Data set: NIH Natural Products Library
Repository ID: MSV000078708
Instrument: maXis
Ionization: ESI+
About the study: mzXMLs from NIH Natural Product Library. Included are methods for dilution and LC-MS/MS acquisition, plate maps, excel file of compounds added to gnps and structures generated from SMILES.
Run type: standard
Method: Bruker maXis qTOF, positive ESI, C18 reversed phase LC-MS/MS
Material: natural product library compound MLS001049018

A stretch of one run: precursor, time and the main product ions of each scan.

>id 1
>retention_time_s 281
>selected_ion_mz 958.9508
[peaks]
491.135 / 1000
493.132 / 260
492.137 / 257
494.132 / 59
211.084 / 14
END

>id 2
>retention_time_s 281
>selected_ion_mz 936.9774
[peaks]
469.151 / 1000
471.149 / 353
470.152 / 254
472.155 / 92
491.131 / 36
191.123 / 30
493.143 / 25
493.110 / 25
189.102 / 20
150.837 / 19
558.288 / 15
407.088 / 15
468.374 / 15
469.268 / 15
452.665 / 15
492.139 / 15
231.112 / 14
378.193 / 14
804.394 / 13
147.065 / 13
465.806 / 13
468.453 / 13
527.106 / 13
304.168 / 13
354.832 / 13
442.451 / 13
471.029 / 13
190.095 / 13
266.157 / 13
284.295 / 13
458.340 / 13
699.839 / 13
206.169 / 12
648.670 / 12
284.862 / 12
342.726 / 12
END

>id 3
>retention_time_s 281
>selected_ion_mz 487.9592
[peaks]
211.085 / 1000
358.109 / 641
357.103 / 623
469.155 / 565
189.103 / 517
254.052 / 411
254.099 / 375
336.082 / 284
146.057 / 260
472.141 / 224
470.163 / 214
268.813 / 190
188.068 / 184
456.144 / 181
153.045 / 175
263.069 / 172
351.230 / 172
113.990 / 169
212.064 / 169
272.061 / 169
348.097 / 166
349.105 / 166
475.443 / 166
191.117 / 163
207.982 / 163
181.906 / 160
228.084 / 157
411.901 / 157
245.071 / 154
168.045 / 151
198.927 / 148
379.468 / 148
213.092 / 145
133.059 / 142
187.075 / 139
212.088 / 139
END

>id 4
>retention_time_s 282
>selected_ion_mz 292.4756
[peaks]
189.101 / 1000
197.056 / 793
281.043 / 760
226.078 / 611
144.004 / 545
105.032 / 463
201.032 / 446
160.100 / 438
290.968 / 430
142.076 / 421
223.080 / 421
235.059 / 413
141.031 / 405
179.008 / 405
190.109 / 405
248.106 / 397
143.190 / 388
258.966 / 388
272.057 / 388
104.062 / 372
206.044 / 364
252.059 / 364
231.805 / 355
244.271 / 355
238.969 / 339
287.026 / 339
163.940 / 322
166.019 / 322
211.019 / 322
218.050 / 314
256.005 / 314
146.060 / 306
145.076 / 298
148.082 / 298
202.202 / 298
241.025 / 298
END

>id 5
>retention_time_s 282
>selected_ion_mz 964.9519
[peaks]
493.131 / 1000
491.134 / 673
492.135 / 489
494.133 / 356
495.136 / 91
211.087 / 28
496.130 / 15
109.862 / 10
END

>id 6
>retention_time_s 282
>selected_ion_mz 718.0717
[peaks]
491.133 / 1000
493.128 / 454
492.142 / 418
488.129 / 249
494.142 / 122
253.207 / 94
480.115 / 90
490.814 / 90
495.139 / 85
342.170 / 84
532.094 / 79
186.208 / 76
189.097 / 76
471.208 / 76
463.228 / 74
489.118 / 73
265.041 / 71
481.481 / 71
210.987 / 70
634.810 / 70
438.162 / 68
254.092 / 67
537.465 / 67
507.085 / 65
256.997 / 64
203.049 / 62
213.105 / 62
283.038 / 61
278.031 / 59
343.921 / 59
473.518 / 58
211.078 / 56
490.043 / 56
553.089 / 56
528.112 / 55
256.266 / 53
END

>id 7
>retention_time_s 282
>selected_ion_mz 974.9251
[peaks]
507.109 / 1000
491.131 / 906
508.107 / 761
511.109 / 472
509.109 / 459
510.109 / 390
492.136 / 377
492.213 / 358
386.068 / 289
410.960 / 277
485.314 / 277
504.131 / 264
511.140 / 258
493.132 / 251
494.146 / 251
509.158 / 251
507.484 / 239
436.036 / 233
457.110 / 233
262.085 / 226
681.003 / 220
506.991 / 208
299.683 / 189
483.312 / 189
799.040 / 182
537.825 / 176
625.079 / 176
663.879 / 176
287.161 / 164
526.462 / 164
493.667 / 157
503.966 / 157
565.875 / 138
778.987 / 138
839.991 / 138
551.116 / 132
END

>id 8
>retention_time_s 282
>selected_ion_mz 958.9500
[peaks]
491.134 / 1000
493.131 / 306
492.138 / 293
494.133 / 62
211.086 / 26
495.137 / 11
END

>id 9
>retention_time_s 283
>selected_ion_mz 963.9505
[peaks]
491.135 / 1000
493.132 / 987
492.137 / 661
494.135 / 369
495.138 / 90
211.081 / 47
254.097 / 19
490.285 / 19
340.651 / 18
427.981 / 17
492.058 / 17
448.108 / 16
286.084 / 15
486.937 / 15
358.662 / 15
496.204 / 15
496.670 / 15
212.086 / 14
338.249 / 14
395.383 / 14
485.586 / 14
304.890 / 14
400.808 / 14
423.395 / 14
494.066 / 14
277.799 / 13
413.481 / 13
415.487 / 13
441.024 / 13
456.786 / 13
466.154 / 13
357.378 / 13
414.757 / 13
274.973 / 13
301.342 / 13
425.079 / 13
END

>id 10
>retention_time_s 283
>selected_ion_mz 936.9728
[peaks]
469.153 / 1000
471.152 / 306
491.138 / 287
470.154 / 198
472.149 / 138
492.133 / 125
469.206 / 98
103.126 / 86
832.606 / 86
311.782 / 81
473.151 / 77
493.138 / 77
468.955 / 72
241.956 / 69
469.244 / 68
324.268 / 66
183.844 / 63
265.116 / 63
189.107 / 62
561.344 / 62
232.112 / 60
426.920 / 60
800.846 / 60
468.740 / 59
555.202 / 59
328.348 / 57
190.106 / 56
291.947 / 56
259.251 / 54
669.856 / 53
325.107 / 51
512.230 / 51
315.115 / 50
469.360 / 50
225.758 / 48
229.789 / 48
END

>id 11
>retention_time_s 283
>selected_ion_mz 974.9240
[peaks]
507.114 / 1000
492.134 / 829
491.129 / 642
509.099 / 447
462.928 / 431
364.806 / 382
590.099 / 366
188.103 / 358
469.166 / 358
483.763 / 358
261.087 / 350
329.023 / 342
604.869 / 342
798.658 / 342
477.032 / 333
821.251 / 325
809.686 / 317
151.040 / 301
939.967 / 301
280.842 / 285
794.276 / 285
875.687 / 285
494.149 / 276
510.088 / 276
492.924 / 252
882.922 / 252
794.821 / 236
471.951 / 228
677.160 / 219
480.110 / 211
493.137 / 211
507.080 / 211
667.103 / 211
508.085 / 203
508.116 / 195
752.929 / 195
END

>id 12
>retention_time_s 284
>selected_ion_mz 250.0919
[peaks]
121.034 / 1000
168.046 / 689
96.929 / 556
149.058 / 511
138.966 / 478
149.094 / 478
234.959 / 478
119.087 / 467
156.098 / 467
163.027 / 467
122.032 / 422
221.973 / 56
END

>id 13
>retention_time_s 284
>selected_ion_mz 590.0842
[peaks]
144.057 / 1000
400.204 / 939
234.129 / 561
403.214 / 491
273.125 / 448
338.154 / 440
118.038 / 431
182.070 / 414
311.154 / 396
569.304 / 388
227.862 / 379
544.748 / 371
143.107 / 362
408.668 / 354
401.203 / 336
148.066 / 328
309.138 / 328
402.200 / 328
276.169 / 319
288.908 / 319
146.063 / 310
330.165 / 310
447.199 / 310
376.840 / 302
372.222 / 284
323.140 / 276
356.145 / 267
365.171 / 267
461.170 / 259
372.783 / 250
133.089 / 241
310.154 / 241
395.799 / 241
308.128 / 233
234.953 / 224
588.119 / 181
END

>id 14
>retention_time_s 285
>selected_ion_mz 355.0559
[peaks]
282.159 / 1000
185.109 / 591
144.083 / 409
265.246 / 409
126.093 / 335
195.899 / 309
142.064 / 302
257.118 / 295
239.077 / 282
256.114 / 282
121.062 / 275
186.111 / 275
211.085 / 275
226.123 / 269
99.999 / 262
315.109 / 248
222.920 / 242
295.210 / 242
310.140 / 235
297.118 / 228
258.841 / 221
115.058 / 215
287.249 / 195
201.092 / 188
145.085 / 181
268.103 / 181
339.059 / 181
160.998 / 174
187.879 / 154
268.925 / 154
292.151 / 154
128.072 / 148
310.164 / 148
241.090 / 134
283.165 / 107
254.083 / 81
END

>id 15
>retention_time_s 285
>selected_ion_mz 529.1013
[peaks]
174.128 / 1000
310.152 / 628
144.083 / 358
302.864 / 338
377.149 / 338
185.109 / 331
234.132 / 331
251.192 / 331
330.255 / 304
135.009 / 291
454.938 / 291
283.175 / 284
483.404 / 284
156.945 / 277
317.115 / 277
282.158 / 263
340.053 / 263
454.119 / 263
313.263 / 257
271.850 / 250
295.121 / 250
257.099 / 243
301.135 / 236
143.074 / 230
438.300 / 230
256.114 / 223
311.132 / 223
322.139 / 223
369.160 / 216
167.123 / 203
219.041 / 203
400.190 / 196
462.830 / 196
235.120 / 182
301.087 / 169
447.224 / 169
END

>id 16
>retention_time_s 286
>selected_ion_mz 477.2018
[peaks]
250.177 / 1000
235.068 / 167
144.080 / 130
193.087 / 117
119.089 / 107
145.083 / 107
222.914 / 97
267.145 / 95
475.304 / 95
282.881 / 93
338.041 / 93
253.132 / 90
140.958 / 88
284.137 / 85
390.987 / 85
303.214 / 83
475.265 / 78
121.097 / 75
412.111 / 75
251.186 / 73
254.092 / 73
214.911 / 60
131.925 / 57
250.844 / 33
282.995 / 30
251.040 / 12
405.015 / 12
413.797 / 12
END

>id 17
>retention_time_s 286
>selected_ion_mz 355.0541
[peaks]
282.161 / 1000
185.105 / 950
310.149 / 925
211.079 / 567
239.158 / 517
228.758 / 500
193.987 / 492
144.081 / 467
185.139 / 467
183.103 / 425
187.122 / 400
254.860 / 367
168.079 / 358
277.013 / 358
170.072 / 342
229.077 / 342
154.064 / 333
169.864 / 317
158.931 / 300
128.090 / 292
170.095 / 292
213.091 / 292
157.147 / 283
240.072 / 283
332.240 / 250
240.109 / 242
108.062 / 167
186.113 / 117
240.146 / 117
179.829 / 42
END

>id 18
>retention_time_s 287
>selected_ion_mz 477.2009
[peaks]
250.178 / 1000
251.179 / 230
348.413 / 147
145.064 / 130
130.928 / 120
229.231 / 120
143.071 / 112
217.079 / 112
294.916 / 110
409.066 / 110
234.998 / 102
427.097 / 102
246.013 / 100
248.050 / 95
370.051 / 95
211.980 / 93
236.897 / 93
260.088 / 90
474.324 / 88
144.082 / 75
251.008 / 75
460.328 / 55
249.745 / 50
250.003 / 45
282.928 / 45
457.361 / 30
426.353 / 12
END

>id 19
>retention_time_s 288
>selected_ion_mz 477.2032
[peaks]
250.176 / 1000
251.179 / 199
233.974 / 134
138.989 / 120
144.080 / 108
262.108 / 108
141.971 / 106
253.046 / 103
359.171 / 103
475.311 / 103
475.234 / 101
214.884 / 86
345.192 / 86
252.176 / 79
291.216 / 74
353.169 / 65
262.988 / 62
265.729 / 60
295.193 / 60
318.158 / 58
297.914 / 48
322.046 / 31
250.283 / 26
250.841 / 26
250.954 / 19
171.959 / 12
END

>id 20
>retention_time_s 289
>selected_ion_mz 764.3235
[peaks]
537.393 / 1000
373.921 / 500
385.227 / 441
538.407 / 422
203.237 / 412
617.771 / 402
605.951 / 392
426.299 / 373
697.971 / 373
747.777 / 373
300.890 / 323
430.910 / 323
250.169 / 304
368.774 / 294
447.207 / 294
496.891 / 284
453.915 / 274
582.923 / 274
492.125 / 255
227.078 / 235
576.736 / 216
354.862 / 206
539.389 / 206
196.038 / 147
174.897 / 127
461.854 / 127
604.722 / 127
606.799 / 127
539.044 / 98
258.230 / 49
END

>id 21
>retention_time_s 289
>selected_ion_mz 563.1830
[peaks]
506.243 / 1000
210.787 / 906
467.345 / 843
388.480 / 813
238.090 / 781
271.155 / 766
235.047 / 750
428.014 / 750
250.171 / 734
551.055 / 734
409.984 / 719
480.799 / 719
107.965 / 703
285.134 / 703
157.954 / 672
329.117 / 625
331.211 / 625
371.243 / 625
502.403 / 625
508.708 / 625
542.613 / 625
310.097 / 593
330.183 / 593
391.298 / 593
535.584 / 578
409.098 / 563
458.715 / 563
518.116 / 531
255.856 / 516
429.300 / 516
467.263 / 516
509.944 / 516
112.050 / 500
318.175 / 500
529.704 / 500
318.942 / 484
END

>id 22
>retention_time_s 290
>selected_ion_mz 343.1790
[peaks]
240.230 / 1000
241.238 / 204
105.034 / 173
240.195 / 170
341.232 / 156
232.066 / 154
134.097 / 151
242.238 / 137
139.079 / 126
197.090 / 126
208.126 / 126
183.178 / 112
184.179 / 92
269.114 / 89
109.101 / 75
135.974 / 73
234.154 / 73
229.177 / 34
END

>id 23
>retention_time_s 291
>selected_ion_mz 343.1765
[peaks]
240.233 / 1000
183.176 / 229
241.237 / 171
254.047 / 152
208.948 / 135
113.064 / 133
109.102 / 127
199.874 / 110
229.098 / 108
254.238 / 102
246.088 / 99
255.868 / 88
243.240 / 58
128.008 / 14
END

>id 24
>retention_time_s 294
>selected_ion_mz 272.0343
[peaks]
115.054 / 1000
201.056 / 859
135.045 / 538
159.048 / 458
143.047 / 450
171.041 / 385
128.056 / 329
173.057 / 313
232.931 / 241
145.050 / 197
137.063 / 193
95.050 / 185
202.061 / 181
103.057 / 177
136.049 / 177
144.055 / 165
198.125 / 161
114.951 / 153
216.068 / 153
137.089 / 149
170.929 / 145
129.065 / 141
138.966 / 141
119.047 / 137
116.057 / 133
127.054 / 125
136.079 / 120
214.121 / 120
248.944 / 112
123.143 / 64
201.106 / 56
136.974 / 44
144.075 / 36
214.030 / 20
END

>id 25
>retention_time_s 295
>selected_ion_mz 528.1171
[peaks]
187.100 / 1000
161.050 / 649
160.998 / 598
256.101 / 598
273.053 / 598
174.128 / 584
393.096 / 559
185.099 / 519
282.165 / 507
163.116 / 468
286.899 / 468
234.130 / 454
243.032 / 454
332.868 / 454
427.965 / 429
426.883 / 416
336.064 / 403
453.814 / 403
262.179 / 390
257.099 / 377
388.045 / 377
349.893 / 286
259.908 / 260
246.913 / 169
224.909 / 156
521.279 / 117
232.289 / 65
END

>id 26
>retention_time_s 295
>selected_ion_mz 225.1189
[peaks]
143.119 / 1000
174.986 / 552
169.937 / 543
156.985 / 476
138.966 / 457
161.129 / 457
101.950 / 448
100.114 / 419
123.008 / 409
192.013 / 409
104.955 / 362
173.020 / 324
210.121 / 314
176.983 / 295
173.041 / 143
124.037 / 95
END

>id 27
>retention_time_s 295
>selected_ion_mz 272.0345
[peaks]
201.057 / 1000
135.043 / 774
115.055 / 767
143.047 / 467
116.060 / 312
117.067 / 279
105.034 / 242
166.050 / 213
136.079 / 209
110.139 / 205
137.087 / 197
254.251 / 193
205.054 / 188
212.096 / 180
157.102 / 168
173.062 / 168
159.047 / 164
139.067 / 156
241.106 / 156
147.038 / 152
103.051 / 148
171.043 / 143
202.057 / 123
136.954 / 111
172.040 / 90
116.110 / 86
144.975 / 74
144.052 / 66
115.113 / 49
241.217 / 37
END

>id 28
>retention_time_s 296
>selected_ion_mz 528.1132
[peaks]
144.085 / 1000
121.868 / 522
274.110 / 522
185.109 / 511
174.124 / 500
310.153 / 489
231.118 / 478
387.211 / 478
160.092 / 457
210.112 / 446
280.963 / 424
294.107 / 413
432.200 / 391
311.160 / 370
401.199 / 370
402.208 / 348
256.159 / 337
372.214 / 337
282.158 / 326
421.857 / 315
368.881 / 304
336.784 / 293
395.127 / 293
385.884 / 239
194.975 / 217
217.078 / 174
310.196 / 174
344.279 / 152
END

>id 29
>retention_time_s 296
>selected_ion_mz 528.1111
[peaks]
311.163 / 1000
144.886 / 844
164.943 / 828
224.978 / 797
201.126 / 781
186.969 / 734
174.128 / 718
107.088 / 703
304.912 / 640
268.109 / 625
205.128 / 609
400.191 / 609
293.166 / 593
463.010 / 593
116.100 / 578
310.147 / 578
398.918 / 578
128.952 / 562
275.158 / 562
282.162 / 562
213.059 / 531
275.089 / 531
421.215 / 531
208.060 / 515
185.110 / 484
241.078 / 484
321.932 / 484
130.073 / 469
284.158 / 469
525.284 / 469
278.905 / 453
184.947 / 390
312.993 / 375
403.706 / 359
418.813 / 359
525.888 / 359
END

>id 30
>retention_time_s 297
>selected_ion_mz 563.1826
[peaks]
561.350 / 1000
262.933 / 947
308.020 / 893
429.288 / 893
525.240 / 839
107.967 / 786
207.874 / 768
313.267 / 750
174.135 / 732
527.020 / 732
250.177 / 714
212.087 / 679
389.792 / 679
219.080 / 625
215.118 / 607
157.085 / 571
195.025 / 536
546.161 / 518
410.961 / 482
392.867 / 429
310.883 / 357
430.386 / 232
527.239 / 179
288.915 / 161
226.015 / 89
END
